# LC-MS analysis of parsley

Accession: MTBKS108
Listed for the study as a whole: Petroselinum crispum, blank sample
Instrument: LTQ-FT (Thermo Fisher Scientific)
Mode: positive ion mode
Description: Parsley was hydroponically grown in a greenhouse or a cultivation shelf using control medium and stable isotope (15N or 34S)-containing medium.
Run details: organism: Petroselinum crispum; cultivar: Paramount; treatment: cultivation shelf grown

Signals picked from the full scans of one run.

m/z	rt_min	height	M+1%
614.3475	44.02	5.4e4	-
552.9140	44.02	4.8e4	-
764.2401	44.06	5.7e4	-
697.1615	44.06	3.7e4	50
659.1821	44.09	8.2e4	33
776.2401	44.09	6.8e4	-
571.2598	44.09	6.8e4	21
691.0995	44.09	4.6e4	-
479.1033	44.09	3.7e4	24
497.1139	44.12	1.2e5	22
474.1906	44.12	4.6e4	26
401.1807	44.16	6.3e4	-
715.1493	44.16	4.5e4	29
436.2178	44.19	9.7e4	24
478.1557	44.19	5.9e4	16
429.1392	44.19	3.8e4	-
635.2717	44.22	3.9e4	34
738.2069	44.26	7.0e4	37
506.2235	44.29	4.6e4	30
552.8806	44.29	4.5e4	-
363.1650	44.29	4.3e4	-
389.1807	44.32	5.3e4	-
482.2232	44.32	4.0e4	25
817.2195	44.36	1.4e5	-
614.3368	44.39	6.6e4	-
552.9041	44.39	6.2e4	-
475.2176	44.39	4.1e4	36
482.2598	44.39	4.1e4	20
550.3228	44.43	6.8e4	30
552.8899	44.46	6.4e4	-
691.1125	44.46	5.7e4	-
502.6287	44.46	4.3e4	-
614.3175	44.49	6.6e4	-
699.3802	44.49	5.4e4	32
614.3082	44.49	4.1e4	-
776.2400	44.53	7.6e4	49
367.1598	44.53	4.1e4	-
511.1448	44.56	1.3e5	25
271.0595	44.59	3.6e4	-
685.4011	44.63	5.4e4	39
414.2334	44.66	9.5e4	19
271.0601	44.66	6.4e4	-
614.3445	44.66	4.9e4	-
552.9111	44.66	4.9e4	-
810.4330	44.66	4.1e4	-
691.1341	44.66	3.9e4	-
695.2928	44.72	7.2e4	41
567.1709	44.72	6.9e4	29
853.3148	44.75	9.0e4	40
409.1493	44.75	6.9e4	27
701.3960	44.75	3.8e4	31
614.3561	44.79	7.1e4	-
502.6579	44.79	3.8e4	-
862.2990	44.82	4.4e4	43
681.2242	44.85	1.2e5	31
451.0639	44.85	5.7e4	-
450.1970	44.85	5.2e4	24
413.1006	44.85	5.2e4	30
290.0868	44.85	4.5e4	-
849.1670	44.85	3.9e4	-
508.0540	44.85	3.9e4	-
1257.3740	44.85	3.8e4	80
847.1916	44.85	3.7e4	-
435.0899	44.85	3.7e4	-
249.0603	44.89	9.5e4	-
789.8315	44.89	6.7e4	-
377.0867	44.89	6.3e4	20
395.0972	44.89	6.2e4	-
1237.3109	44.89	6.1e4	45
458.1659	44.89	5.6e4	-
479.1032	44.89	5.4e4	-
434.1740	44.89	5.1e4	-
865.3352	44.89	4.1e4	41
921.4608	44.89	3.8e4	-
614.3303	44.92	1.2e5	-
552.8988	44.92	1.1e5	-
308.1056	44.92	9.6e4	-
1295.3535	44.92	8.4e4	63
502.6365	44.92	7.7e4	-
937.1702	44.92	5.1e4	-
921.2071	44.92	4.4e4	-
614.3195	44.95	1.3e5	-
691.1114	44.95	1.0e5	-
249.0605	44.95	8.2e4	-
739.2665	44.95	6.2e4	33
473.1575	44.95	5.4e4	34
556.1593	44.95	5.3e4	-
907.2099	44.95	5.2e4	50
394.9262	44.95	4.6e4	-
724.2298	44.95	4.1e4	-
1370.4233	44.95	4.0e4	54
460.7440	44.95	3.8e4	-
290.0871	44.95	3.8e4	-
635.2551	44.99	1.2e5	24
691.1197	44.99	1.1e5	-
1189.3469	44.99	7.8e4	56
677.0226	44.99	7.0e4	-
271.0813	44.99	6.9e4	-
789.8473	44.99	5.7e4	-
613.6919	44.99	4.8e4	-
921.4825	44.99	4.2e4	-
537.1451	44.99	3.9e4	-
509.1059	45.02	1.2e5	-
691.1029	45.02	9.5e4	-
995.2113	45.02	8.1e4	39
573.1664	45.02	6.9e4	21
394.9209	45.02	4.4e4	-
861.2521	45.02	4.3e4	-
966.1219	45.02	4.1e4	-
671.9633	45.02	4.1e4	-
595.1873	45.02	4.0e4	-
941.2487	45.05	1.1e5	42
1120.6112	45.05	8.3e4	-
1127.6374	45.05	7.0e4	-
1122.3594	45.05	6.7e4	-
883.2123	45.05	5.8e4	51
1125.8727	45.05	5.6e4	-
936.1633	45.05	5.5e4	-
368.5869	45.05	4.1e4	-
845.0781	45.05	4.1e4	-
577.1766	45.05	3.9e4	-
1079.2516	45.05	3.9e4	-
674.4833	45.05	3.7e4	-
614.3045	45.09	1.3e5	-
552.8742	45.09	1.2e5	-
1137.2962	45.09	1.2e5	60
1353.3949	45.09	9.6e4	75
519.2121	45.09	9.5e4	32
1124.1136	45.09	7.8e4	-
502.6143	45.09	7.7e4	-
789.8154	45.09	7.2e4	-
994.2058	45.09	7.1e4	-
1105.7228	45.09	5.6e4	-
691.0757	45.09	5.0e4	-
394.9138	45.09	4.6e4	-
921.4436	45.09	4.2e4	-
483.0728	45.09	4.0e4	-
460.7310	45.09	3.9e4	-
631.2084	45.12	1.1e5	23
965.2525	45.12	7.4e4	35
552.8644	45.12	6.2e4	-
1411.4386	45.12	5.9e4	87
963.2755	45.12	5.0e4	-
502.6072	45.12	4.9e4	-
879.2930	45.12	4.4e4	-
471.1299	45.12	4.4e4	-
377.0870	45.12	4.0e4	-
817.2666	45.12	3.9e4	-
532.2030	45.12	3.9e4	-
559.4502	45.12	3.7e4	-
409.1495	45.15	9.1e4	23
493.1318	45.15	8.4e4	22
979.2498	45.15	5.3e4	37
1135.4272	45.17	4.6e4	72
1343.8814	45.17	4.1e4	-
1231.3024	45.20	7.1e4	-
394.9253	45.20	4.5e4	-
614.3258	45.23	1.1e5	-
502.6347	45.23	7.2e4	-
1105.7607	45.23	4.6e4	-
921.4701	45.23	3.7e4	-
1171.3536	45.27	4.0e4	61
307.1027	45.30	1.2e5	-
614.3347	45.30	9.4e4	-
415.1602	45.30	6.8e4	26
997.3216	45.30	5.9e4	46
1382.1989	45.30	5.2e4	-
394.9382	45.30	3.7e4	-
113.0334	45.33	4.0e4	-
552.8977	45.38	1.1e5	-
691.1125	45.38	1.0e5	-
566.1733	45.38	5.9e4	-
1129.1882	45.42	5.6e4	79
1131.2450	45.42	4.6e4	-
1105.7825	45.42	4.3e4	-
590.1962	45.42	3.9e4	-
1353.9973	45.42	3.8e4	-
614.3428	45.45	1.0e5	-
552.9098	45.45	9.0e4	-
691.1335	45.45	7.8e4	-
502.6462	45.45	5.8e4	-
789.8637	45.45	5.1e4	-
703.3953	45.45	4.8e4	-
1133.3200	45.45	4.7e4	25
1411.3827	45.49	6.5e4	131
614.3539	45.49	6.4e4	-
671.2558	45.49	5.4e4	37
853.3162	45.53	3.8e4	34
502.6384	45.53	3.7e4	-
771.4003	45.56	4.6e4	-
368.5915	45.56	4.0e4	-
425.2954	45.56	3.8e4	-
552.8814	45.60	1.0e5	-
502.6212	45.60	6.8e4	-
789.8223	45.60	5.2e4	-
566.1296	45.60	4.7e4	-
475.2176	45.60	4.7e4	-
371.2067	45.63	1.3e5	-
614.2964	45.63	5.9e4	-
981.3258	45.66	8.4e4	58
